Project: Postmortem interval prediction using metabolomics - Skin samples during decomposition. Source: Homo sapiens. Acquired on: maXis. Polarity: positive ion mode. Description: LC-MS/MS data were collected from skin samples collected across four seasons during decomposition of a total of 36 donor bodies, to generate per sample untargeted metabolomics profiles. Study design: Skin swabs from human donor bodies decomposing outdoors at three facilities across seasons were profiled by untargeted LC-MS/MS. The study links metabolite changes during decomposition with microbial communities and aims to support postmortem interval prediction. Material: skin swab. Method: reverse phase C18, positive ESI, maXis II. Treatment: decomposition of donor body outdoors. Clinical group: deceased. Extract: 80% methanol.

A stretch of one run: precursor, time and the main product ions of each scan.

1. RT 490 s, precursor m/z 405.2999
Ion m/z = 405.3016; 403.3355; 403.2558; 397.9768; 386.3422; 367.2930; 365.1384; 346.2283; 346.1929; 339.7738; 337.1039; 315.2258; 305.0955; 271.2476; 267.2253; 215.1658; 209.1368; 207.1318; 171.1096; 163.0839
relative abundance = 100; 46; 19; 5; 17; 19; 16; 16; 15; 13; 12; 16; 20; 12; 25; 21; 25; 18; 13; 15

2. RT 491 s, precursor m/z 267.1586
Ion m/z = 223.1332; 148.1218
relative abundance = 69; 100

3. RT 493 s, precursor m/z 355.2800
Ion m/z = 353.2262; 337.3575; 333.3122; 332.2572; 331.3080; 330.2806; 313.2205; 204.0828; 201.0092; 175.1382; 131.0840; 99.0645; 79.0195
relative abundance = 15; 23; 26; 6; 100; 32; 34; 23; 15; 13; 29; 26; 20

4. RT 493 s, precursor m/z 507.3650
Ion m/z = 507.3620; 505.3545; 505.3046; 505.2490; 504.3105; 487.3577; 486.3755; 485.3228; 470.4166; 470.3848; 466.2983; 441.2763; 377.2192; 357.2516; 309.2371; 267.0543; 253.1447; 251.1296; 225.0934; 223.1261; 203.1717; 197.1394; 195.0971; 163.0841; 136.0766; 133.0791; 109.0500; 97.0644; 95.0875
relative abundance = 100; 38; 7; 11; 6; 11; 16; 8; 13; 8; 17; 10; 7; 12; 9; 10; 18; 11; 8; 19; 19; 11; 13; 24; 19; 22; 14; 13; 17

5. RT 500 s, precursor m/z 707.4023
Ion m/z = 707.4008; 704.4175; 664.0541; 651.3257; 579.9510; 577.2311; 571.3499; 549.2281; 543.4882; 522.1918; 504.3328; 393.3042; 366.1391; 365.1443; 365.0689; 349.2650; 347.2598; 338.0996; 337.0995; 321.2563; 291.2151; 276.1518; 272.2026; 237.1080; 235.1540; 233.1738; 195.1270; 175.1367; 175.1144; 173.0880; 157.1266; 135.1068; 117.0916; 115.0783; 115.0526; 87.0440
relative abundance = 100; 11; 16; 12; 14; 10; 10; 11; 11; 10; 10; 11; 26; 32; 18; 10; 10; 25; 39; 11; 25; 10; 10; 12; 10; 26; 12; 16; 19; 13; 16; 13; 41; 19; 11; 16

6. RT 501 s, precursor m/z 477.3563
Ion m/z = 477.3513; 475.4351; 475.4020; 475.3777; 475.3372; 474.4095; 473.1417; 438.3126; 435.2511; 393.2967; 384.6563; 371.1320; 337.0806; 336.9765; 334.2966; 327.2715; 297.1979; 291.1920; 277.1755; 259.1777; 259.1564; 252.1082; 235.1319; 219.1308; 185.7910; 181.0798; 176.0764; 163.0704; 137.0963; 111.1187
relative abundance = 100; 5; 4; 3; 7; 4; 1; 4; 5; 4; 9; 2; 4; 5; 5; 6; 8; 4; 6; 3; 5; 5; 1; 2; 3; 8; 7; 6; 6; 10

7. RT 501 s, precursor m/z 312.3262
Ion m/z = 312.3287; 310.3049; 310.2695; 293.2532; 237.2105; 230.9983; 191.1839; 189.1334; 141.1319; 93.0629
relative abundance = 100; 6; 10; 9; 8; 4; 3; 15; 11; 13

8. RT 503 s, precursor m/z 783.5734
Ion m/z = 781.4578; 589.5493; 434.3238; 415.3198; 415.2572; 414.2745; 413.2658; 395.2917; 395.2771; 394.3008; 393.3648; 393.2974; 314.2487; 301.1464; 281.1773; 211.1096; 115.0807
relative abundance = 3; 2; 3; 2; 3; 13; 63; 4; 3; 32; 2; 100; 2; 4; 2; 2; 3

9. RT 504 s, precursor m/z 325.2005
Ion m/z = 325.2047; 323.3415; 323.1622; 323.0833; 193.1545; 173.1385; 127.1471; 109.0984; 105.0666; 98.9890; 83.0250
relative abundance = 100; 10; 6; 8; 7; 13; 6; 10; 19; 12; 8

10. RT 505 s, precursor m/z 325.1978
Ion m/z = 325.1988; 323.3170; 323.1749; 309.6642; 283.2798; 197.0531
relative abundance = 100; 9; 14; 4; 15; 13

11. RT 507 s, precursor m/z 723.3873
Ion m/z = 723.3890; 721.4685; 721.4170; 721.3757; 721.3224; 720.4866; 720.4272; 685.4363; 675.3768; 669.3286; 667.3349; 667.2620; 663.4412; 662.4387; 647.3413; 621.3329; 612.2057; 593.3192; 593.2678; 521.2267; 499.1419; 475.2627; 413.2834; 409.1349; 398.3562; 395.3643; 337.1053; 323.1012; 301.0410; 291.1874; 265.2550; 264.1190; 261.1192; 245.0084; 238.1122; 221.0683
relative abundance = 100; 7; 22; 11; 6; 5; 6; 5; 4; 4; 13; 5; 6; 4; 4; 13; 4; 5; 5; 4; 7; 4; 4; 4; 5; 6; 8; 5; 5; 9; 5; 5; 4; 4; 4; 6

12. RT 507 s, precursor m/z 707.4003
Ion m/z = 707.3978; 705.5018; 705.4672; 705.3471; 688.5784; 671.4807; 654.3098; 652.3669; 638.3327; 622.0083; 556.2756; 475.1500; 467.3660; 465.1991; 429.3054; 409.3250; 394.8896; 389.2408; 377.1985; 371.1945; 365.1702; 365.1332; 349.2241; 345.1862; 338.1017; 337.1066; 315.0268; 297.2536; 297.2102; 281.1777; 279.1854; 267.1172; 236.1314; 195.0957; 177.1270; 117.0832
relative abundance = 100; 17; 27; 23; 10; 10; 10; 10; 9; 9; 13; 9; 11; 14; 11; 10; 9; 10; 9; 15; 9; 56; 9; 10; 11; 39; 9; 11; 10; 10; 15; 9; 9; 10; 15; 15

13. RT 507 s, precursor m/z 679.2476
Ion m/z = 677.4816; 677.4376; 677.3552; 676.5233; 676.4463; 675.4756; 639.3268; 638.2841; 636.9687; 621.4081; 439.2150; 419.2446; 407.1996; 399.2199; 366.1417; 365.1310; 365.0867; 365.0082; 343.2057; 338.0977; 337.0993; 337.0647; 289.1161; 284.2580; 268.2716; 255.1848; 233.0585; 229.1496; 213.1405; 207.1217; 177.1155; 177.0929; 163.0785; 153.0884; 97.1035; 95.0859
relative abundance = 13; 18; 29; 10; 7; 7; 6; 7; 9; 10; 8; 8; 8; 7; 17; 100; 32; 12; 8; 27; 50; 7; 7; 6; 6; 10; 8; 10; 8; 8; 8; 14; 7; 9; 7; 8

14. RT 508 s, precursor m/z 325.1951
Ion m/z = 323.2569; 323.1761; 310.3113; 309.2906; 308.1864; 293.1923; 289.2088; 279.1986; 273.1577; 251.1814; 167.1121; 141.0750; 137.0029; 105.0353
relative abundance = 52; 67; 100; 57; 39; 25; 56; 60; 49; 86; 51; 50; 61; 64

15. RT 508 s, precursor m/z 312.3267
Ion m/z = 312.3263; 310.2602; 295.3530; 294.2127; 293.2015; 292.2065; 259.1804; 241.1547; 233.2169; 213.2271; 200.2032; 95.0880
relative abundance = 100; 5; 4; 8; 9; 7; 5; 7; 9; 7; 9; 10

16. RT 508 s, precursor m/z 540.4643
Ion m/z = 540.4711; 538.4839; 538.4238; 538.3572; 537.3876; 537.3398; 523.4492; 523.3922; 522.4151; 504.4572; 503.4077; 409.2604; 369.1985; 351.2351; 299.2470; 285.1611; 285.1277; 283.2602; 279.2113; 277.2095; 268.1494; 228.2405; 228.1586; 225.1020; 212.1959; 211.0816; 207.0354; 175.0869; 174.1139; 174.0829; 157.1089; 156.1090; 138.0989; 131.0818; 126.0997; 110.0953
relative abundance = 100; 7; 7; 10; 7; 11; 14; 8; 16; 6; 8; 11; 6; 7; 8; 7; 12; 8; 5; 10; 9; 7; 9; 8; 8; 10; 8; 9; 17; 6; 14; 8; 10; 5; 10; 7

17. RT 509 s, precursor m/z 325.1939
Ion m/z = 325.1976; 281.0467; 267.1494; 243.2247; 161.1328; 145.1053
relative abundance = 100; 7; 11; 10; 8; 13

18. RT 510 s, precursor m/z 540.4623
Ion m/z = 540.4645; 538.5513; 538.3263; 537.5535; 537.5145; 525.4608; 521.4448; 487.3647; 481.3690; 424.3118; 423.3529; 411.3525; 383.3093; 383.2119; 368.3228; 361.3590; 338.2726; 314.2374; 300.3030; 297.1959; 282.2758; 261.1508; 256.2655; 255.1086; 241.1811; 237.1067; 227.1223; 225.0959; 183.1065; 179.1404; 174.1143; 167.0819; 138.0961; 137.1296; 113.0922; 105.0707
relative abundance = 100; 6; 8; 5; 10; 8; 7; 4; 4; 6; 3; 6; 8; 7; 4; 7; 6; 8; 6; 3; 7; 18; 7; 7; 7; 6; 10; 11; 8; 8; 9; 4; 12; 11; 9; 12

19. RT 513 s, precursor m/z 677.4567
Ion m/z = 675.5374; 675.4599; 675.4244; 674.4415; 674.4050; 664.4797; 617.4248; 510.2889; 505.1510; 489.3678; 423.2924; 421.2036; 419.1888; 398.3182; 366.1496; 366.1068; 365.1354; 361.8092; 338.0930; 337.1030; 331.1582; 315.1820; 310.2858; 309.2337; 277.1394; 267.1198; 235.1285; 233.1751; 227.1172; 211.0699; 205.0916; 199.1326; 157.0965; 155.1083; 149.0690; 121.0895
relative abundance = 9; 8; 17; 9; 12; 7; 10; 8; 10; 12; 8; 19; 7; 11; 14; 20; 90; 7; 13; 100; 9; 7; 9; 7; 11; 10; 10; 8; 8; 12; 8; 8; 10; 12; 9; 9

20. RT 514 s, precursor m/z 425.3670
Ion m/z = 425.3636; 423.3587; 423.3226; 423.2636; 411.3589; 406.3535; 389.2535; 385.2565; 363.2948; 328.2108; 327.2496; 311.1198; 294.1248; 273.2243; 237.0517; 233.1581; 225.1660; 219.1720; 215.1555; 209.1458; 205.1974; 204.1329; 198.9659; 180.9854; 175.1029; 169.1448; 165.1570; 163.1133; 162.9657; 161.1400; 137.1039; 95.0841
relative abundance = 100; 17; 10; 6; 6; 2; 10; 6; 10; 8; 12; 8; 5; 6; 8; 10; 7; 7; 6; 8; 8; 8; 4; 8; 3; 11; 9; 10; 7; 12; 7; 8

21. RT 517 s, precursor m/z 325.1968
Ion m/z = 311.2849; 284.2958; 265.2560; 229.1664; 216.1446; 215.8861; 201.1936; 137.0630; 125.1311; 121.1061; 97.0827
relative abundance = 85; 37; 79; 76; 65; 65; 83; 85; 100; 94; 92

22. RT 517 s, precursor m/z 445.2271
Ion m/z = 445.2292; 443.3944; 443.3327; 443.3052; 443.2204; 442.3885; 441.4021; 439.6562; 429.0877; 427.3482; 425.4036; 425.3737; 408.4256; 389.1601; 367.3485; 345.1711; 315.0991; 305.3047; 289.1184; 262.1378; 233.0588; 203.1479; 109.1048; 97.0937; 97.0722
relative abundance = 100; 14; 40; 35; 31; 16; 8; 11; 11; 36; 17; 11; 20; 10; 12; 13; 40; 24; 22; 14; 14; 23; 13; 23; 15

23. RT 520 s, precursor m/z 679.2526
Ion m/z = 677.4459; 677.3388; 676.4420; 636.3950; 624.4850; 595.4330; 505.2989; 419.2030; 377.2277; 366.1361; 365.1383; 365.0310; 364.3005; 364.2424; 363.1060; 357.1775; 345.2924; 338.1153; 337.1071; 337.0862; 337.0580; 320.1809; 307.1951; 307.1537; 283.1763; 265.1559; 261.2045; 236.9161; 233.0805; 227.9314; 202.1059; 200.9991; 189.1231; 183.1032; 144.0313; 135.0763
relative abundance = 20; 6; 5; 5; 5; 6; 7; 5; 6; 23; 100; 14; 5; 6; 7; 6; 5; 12; 32; 25; 21; 8; 5; 6; 7; 9; 6; 7; 5; 5; 7; 6; 6; 7; 8; 7

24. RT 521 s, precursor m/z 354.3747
Ion m/z = 348.9816; 315.2104; 313.0310; 284.2874; 271.9579; 227.1786; 194.1139; 193.0345; 177.9929; 125.1322
relative abundance = 64; 57; 61; 100; 54; 61; 94; 60; 44; 90

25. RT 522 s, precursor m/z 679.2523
Ion m/z = 677.4844; 677.4451; 676.5648; 676.5093; 675.4835; 657.5002; 645.4612; 641.4395; 636.4435; 617.4348; 597.9392; 589.4131; 536.4405; 495.4909; 435.2860; 407.2191; 395.0500; 382.3460; 381.3113; 367.1300; 366.1407; 365.1343; 338.1171; 337.1060; 335.2719; 309.2426; 306.1826; 305.2414; 283.1543; 265.1602; 265.0603; 255.1152; 236.1703; 209.1068; 137.0893; 132.1021
relative abundance = 13; 7; 7; 9; 10; 6; 6; 7; 7; 7; 14; 7; 8; 6; 8; 8; 9; 9; 7; 7; 36; 100; 18; 81; 6; 6; 8; 6; 6; 6; 7; 7; 6; 7; 8; 7

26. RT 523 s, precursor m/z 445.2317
Ion m/z = 445.2298; 443.3792; 443.3399; 443.2824; 442.3127; 429.3406; 429.2934; 411.2811; 409.3593; 407.3631; 405.3132; 394.3469; 390.1758; 389.1860; 388.6959; 381.3607; 343.1598; 333.2699; 333.1125; 329.3238; 319.1663; 317.0863; 281.3097; 259.0224; 253.1928; 249.1869; 233.0533; 219.1321; 206.1773; 205.1515; 179.0627; 175.1001; 171.1112; 141.0944; 137.1297; 123.1141
relative abundance = 100; 20; 26; 26; 18; 14; 30; 13; 23; 9; 8; 14; 12; 17; 8; 28; 8; 14; 10; 21; 16; 15; 13; 23; 9; 11; 15; 22; 16; 14; 18; 14; 21; 14; 26; 14

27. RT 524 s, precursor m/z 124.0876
Ion m/z = 124.0851; 124.0538; 123.9691; 123.9444; 123.0416
relative abundance = 100; 20; 15; 20; 13

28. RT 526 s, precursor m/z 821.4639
Ion m/z = 821.4612; 819.6179; 819.5571; 819.5059; 818.6024; 818.5597; 817.5455; 767.4108; 766.3824; 765.4069; 728.4099; 727.4581; 727.3994; 693.3504; 693.2671; 638.2777; 523.1002; 465.9730; 445.2117; 429.0999; 377.1971; 365.1934; 361.1195; 355.0300; 349.1131; 306.2266; 292.0112; 265.0223; 249.1479; 233.1368; 231.1450; 191.1297; 177.1134; 173.1504; 117.0979; 89.0617
relative abundance = 100; 7; 7; 5; 8; 5; 6; 7; 9; 5; 7; 6; 6; 14; 5; 5; 5; 5; 5; 5; 6; 6; 5; 22; 5; 5; 5; 5; 5; 5; 6; 5; 5; 6; 5; 5

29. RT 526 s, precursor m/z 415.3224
Ion m/z = 413.3828; 398.1266; 395.3761; 395.3380; 395.2999; 376.3720; 371.2983; 321.1273; 309.3282; 285.2422; 283.2347; 271.2053; 265.1409; 241.2050; 217.1500; 201.1702; 193.1674; 183.1152; 176.1623; 153.1660; 147.1113; 138.1299; 134.1068; 96.0844
relative abundance = 100; 41; 30; 37; 41; 38; 61; 54; 29; 56; 46; 43; 35; 60; 45; 38; 53; 74; 43; 68; 50; 61; 35; 48

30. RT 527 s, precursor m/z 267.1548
Ion m/z = 267.1552; 253.1922; 248.1707; 193.8236
relative abundance = 100; 13; 13; 9

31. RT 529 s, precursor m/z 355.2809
Ion m/z = 355.2800; 353.3145; 351.1635; 299.2681; 272.8954; 210.2292; 190.9654; 173.1292; 169.0552; 111.1218; 111.1113
relative abundance = 100; 11; 5; 9; 11; 15; 10; 13; 10; 14; 16

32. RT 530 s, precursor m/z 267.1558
Ion m/z = 251.1868; 224.1049; 223.2077; 197.0902
relative abundance = 96; 78; 100; 51

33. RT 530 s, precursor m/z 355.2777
Ion m/z = 355.2725; 353.2941; 353.2513; 321.1627; 314.2091; 313.1739; 310.3222; 279.2144; 254.1743; 219.1707; 127.1050; 98.9818
relative abundance = 100; 17; 11; 12; 9; 10; 24; 14; 14; 12; 10; 14

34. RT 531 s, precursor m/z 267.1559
Ion m/z = 267.1526; 249.1459; 235.2338; 125.1215; 95.0932
relative abundance = 100; 18; 14; 18; 5

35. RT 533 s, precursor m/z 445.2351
Ion m/z = 445.2300; 443.3241; 443.2764; 429.2623; 425.2788; 412.3548; 411.3552; 409.3601; 393.3332; 390.1614; 389.1728; 315.0827; 285.2161; 275.7209; 271.1052; 207.0593; 203.1509; 193.1832; 177.0224; 175.1094; 110.0888; 95.0821
relative abundance = 100; 10; 10; 11; 11; 8; 8; 7; 9; 10; 16; 14; 15; 10; 8; 11; 8; 13; 9; 14; 10; 10

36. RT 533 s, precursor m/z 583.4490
Ion m/z = 581.4520; 581.3318; 567.4117; 566.4942; 566.4616; 564.4794; 557.9694; 521.1605; 467.2004; 443.3699; 437.3209; 425.2814; 424.3610; 423.3701; 423.3379; 423.2950; 411.3706; 317.1753; 309.2566; 305.1538; 301.1451; 297.2204; 295.1946; 285.1936; 283.0993; 282.1212; 269.2192; 269.1512; 263.1490; 203.1852; 177.1607; 173.0799; 154.0746; 147.1124; 125.0637; 107.0878
relative abundance = 16; 12; 21; 24; 23; 16; 18; 36; 19; 34; 19; 30; 73; 100; 52; 25; 31; 17; 38; 14; 24; 23; 36; 22; 22; 26; 21; 19; 24; 31; 30; 24; 33; 31; 25; 39

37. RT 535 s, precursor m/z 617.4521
Ion m/z = 615.4913; 615.4050; 614.9077; 596.5204; 579.5027; 579.4717; 578.3395; 543.4206; 479.3551; 412.3499; 371.2281; 341.3564; 338.1168; 337.0865; 337.0493; 334.1764; 333.1983; 333.1736; 325.1935; 310.2244; 309.9471; 297.2747; 292.2162; 281.2137; 270.9089; 263.1200; 251.1275; 239.2424; 239.1044; 221.1026; 212.0713; 211.0957; 209.1177; 139.0752; 117.0852; 111.0287
relative abundance = 100; 41; 29; 27; 24; 37; 29; 22; 22; 29; 30; 30; 25; 56; 34; 29; 22; 32; 27; 24; 31; 25; 32; 22; 27; 31; 31; 57; 27; 25; 40; 37; 47; 27; 36; 42

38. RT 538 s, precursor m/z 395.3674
Ion m/z = 395.3655; 393.3009; 393.2421; 379.3942; 377.3050; 372.1942; 338.0800; 337.1024; 315.2888; 301.2564; 289.2697; 285.2672; 275.2720; 256.1809; 229.1987; 227.1800; 215.1819; 203.1770; 199.1490; 185.1123; 173.1088; 171.1181; 158.1052; 151.1242; 133.1015; 125.1347; 125.0919; 123.1152; 105.0714; 99.1201; 95.0809
relative abundance = 100; 78; 17; 35; 17; 20; 15; 27; 12; 24; 19; 12; 17; 27; 17; 21; 23; 34; 27; 17; 19; 19; 17; 15; 24; 28; 22; 20; 32; 13; 31

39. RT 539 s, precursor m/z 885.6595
Ion m/z = 885.6592; 883.6848; 883.6322; 883.5731; 882.6534; 881.7092; 844.0168; 843.9855; 765.5659; 683.4891; 650.3810; 570.4026; 547.3687; 509.3646; 421.2268; 382.4103; 365.1435; 328.2408; 314.2480; 313.3097; 311.2933; 299.1878; 289.1397; 284.2491; 284.2066; 283.2654; 267.1908; 256.2404; 255.2184; 255.2008; 247.1821; 228.2018; 227.2018; 223.1053; 213.1509; 115.0808
relative abundance = 100; 1; 1; 2; 2; 2; 1; 1; 1; 1; 1; 1; 1; 1; 1; 1; 1; 1; 1; 1; 1; 1; 1; 1; 1; 2; 1; 2; 2; 1; 1; 1; 1; 1; 1; 1

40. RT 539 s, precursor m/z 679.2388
Ion m/z = 677.5402; 677.4707; 676.4630; 665.4572; 664.4622; 664.3625; 663.4450; 663.3351; 607.3787; 597.9170; 578.4105; 552.3436; 552.2678; 551.3340; 551.2454; 496.2521; 495.2634; 495.0887; 445.2266; 439.1856; 411.3473; 383.1429; 367.1472; 366.1290; 366.0931; 365.1342; 337.1069; 328.0816; 327.0777; 308.1146; 279.1359; 269.0832; 267.1267; 251.0423; 238.1264; 187.0781
relative abundance = 7; 10; 11; 10; 17; 8; 66; 7; 23; 5; 6; 8; 7; 21; 8; 10; 21; 5; 6; 19; 5; 22; 5; 23; 8; 100; 48; 6; 18; 5; 5; 5; 6; 6; 7; 6
